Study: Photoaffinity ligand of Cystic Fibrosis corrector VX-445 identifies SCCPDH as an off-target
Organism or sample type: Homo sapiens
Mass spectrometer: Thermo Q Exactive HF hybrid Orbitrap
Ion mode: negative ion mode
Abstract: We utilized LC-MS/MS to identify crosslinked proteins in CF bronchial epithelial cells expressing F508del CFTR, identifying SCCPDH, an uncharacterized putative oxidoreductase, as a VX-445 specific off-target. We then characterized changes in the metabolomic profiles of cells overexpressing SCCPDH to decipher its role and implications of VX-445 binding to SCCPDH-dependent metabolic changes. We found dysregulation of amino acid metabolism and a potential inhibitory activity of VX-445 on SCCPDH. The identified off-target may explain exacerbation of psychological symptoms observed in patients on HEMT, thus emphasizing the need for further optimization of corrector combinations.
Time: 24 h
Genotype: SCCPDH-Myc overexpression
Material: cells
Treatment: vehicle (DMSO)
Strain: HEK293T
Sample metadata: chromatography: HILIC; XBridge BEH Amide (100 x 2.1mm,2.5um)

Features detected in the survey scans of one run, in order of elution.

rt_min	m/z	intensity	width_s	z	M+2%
18.12	104.025	4.3e4	3	-	-
18.12	91.030	3.3e4	3	-	-
18.13	174.956	1.8e5	1	-	-
18.13	146.965	8.6e4	35	-	-
18.14	112.985	2.4e5	2	-	-
18.15	96.970	2.4e5	3	-	-
18.16	190.928	5.9e4	10	-	-
18.16	164.956	3.6e4	108	-	-
18.18	112.985	2.5e5	13	-	-
18.18	96.969	2.4e5	2	-	-
18.18	134.046	6.9e4	8	-	-
18.18	174.956	1.9e5	5	-	-
18.18	132.867	1.3e5	6	-	-
18.18	78.959	8.9e4	10	-	-
18.18	107.025	6.0e4	9	-	-
18.18	90.010	5.8e4	6	-	-
18.18	109.040	4.5e4	3	-	-
18.19	190.928	6.1e4	8	-	-
18.19	104.025	4.9e4	7	-	-
18.20	191.019	7.0e4	95	-	-
18.21	106.041	6.8e4	7	-	-
18.22	107.025	6.2e4	4	-	-
18.22	95.025	4.0e4	417	-	-
18.24	116.928	4.3e4	24	-	-
18.26	121.040	4.1e4	51	-	-
18.26	96.970	2.4e5	2	-	-
18.29	90.010	5.9e4	10	-	-
18.29	106.041	5.8e4	4	-	-
18.33	107.025	5.9e4	7	-	-
18.35	116.025	2.9e4	441	-	-
18.36	158.978	2.6e4	307	-	-
18.37	78.959	8.7e4	4	-	-
18.43	174.956	1.8e5	2	-	-
18.43	90.010	6.2e4	4	-	-
18.43	235.926	4.9e4	681	-	-
18.44	116.928	4.3e4	10	-	-
18.45	96.970	2.4e5	18	-	-
18.45	174.956	1.8e5	3	-	-
18.45	190.928	6.2e4	26	-	-
18.45	107.025	6.1e4	8	-	-
18.49	146.938	4.0e4	20	-	-
18.50	78.959	8.5e4	5	-	-
18.52	106.041	7.6e4	20	-	-
18.52	109.040	4.5e4	33	-	-
18.56	134.047	7.3e4	18	-	-
18.58	90.010	6.1e4	10	-	-
18.59	107.025	6.4e4	12	1	-
18.61	112.985	2.5e5	11	-	-
18.61	174.956	1.8e5	8	-	-
18.62	146.965	8.1e4	4	-	-
18.67	112.985	2.5e5	4	-	-
18.71	78.959	8.1e4	5	-	-
18.73	146.965	8.5e4	10	-	-
18.74	134.047	6.7e4	3	-	-
18.74	91.030	3.6e4	31	-	-
18.75	90.010	6.1e4	11	-	-
18.76	132.867	1.2e5	36	-	-
18.76	89.024	1.9e5	3	-	-
18.76	104.025	4.7e4	38	-	-
18.76	109.040	4.3e4	2	-	-
18.79	134.046	6.5e4	4	-	-
18.81	107.025	6.0e4	8	-	-
18.82	96.970	2.3e5	9	-	-
18.83	112.985	2.5e5	9	-	-
18.85	146.938	3.8e4	272	-	-
18.88	134.046	6.9e4	3	-	-
18.89	90.010	5.6e4	3	-	-
18.89	91.030	3.3e4	9	-	-
18.89	190.928	5.8e4	12	-	-
18.93	106.041	6.9e4	21	-	-
18.93	107.025	5.7e4	5	-	-
18.93	109.040	4.5e4	24	-	-
18.97	112.985	2.5e5	5	-	-
18.97	132.867	1.2e5	12	-	-
18.97	134.047	6.8e4	3	-	-
18.98	107.025	5.8e4	3	-	-
18.98	190.928	5.3e4	5	-	-
18.99	78.959	8.1e4	12	-	-
19.00	112.985	2.5e5	9	-	-
19.00	89.024	2.1e5	20	-	-
19.01	146.965	8.7e4	8	-	-
19.05	78.959	8.2e4	9	-	-
19.06	96.970	2.3e5	3	-	-
19.07	174.956	1.7e5	11	-	-
19.07	190.928	5.4e4	5	-	-
19.11	96.970	2.2e5	3	-	-
19.14	107.025	5.6e4	5	-	-
19.15	112.985	2.6e5	1	-	-
19.15	134.047	6.9e4	6	-	-
19.16	164.956	3.9e4	69	-	-
19.19	89.024	2.0e5	12	-	-
19.19	132.867	1.1e5	3	-	-
19.20	96.970	2.2e5	2	-	-
19.21	190.928	5.4e4	8	-	-
19.22	134.047	6.7e4	3	-	-
19.22	146.965	9.0e4	7	-	-
19.23	107.025	5.9e4	5	-	-
19.23	109.040	4.1e4	11	-	-
19.24	132.867	1.2e5	6	-	-
19.24	78.959	8.6e4	8	-	-
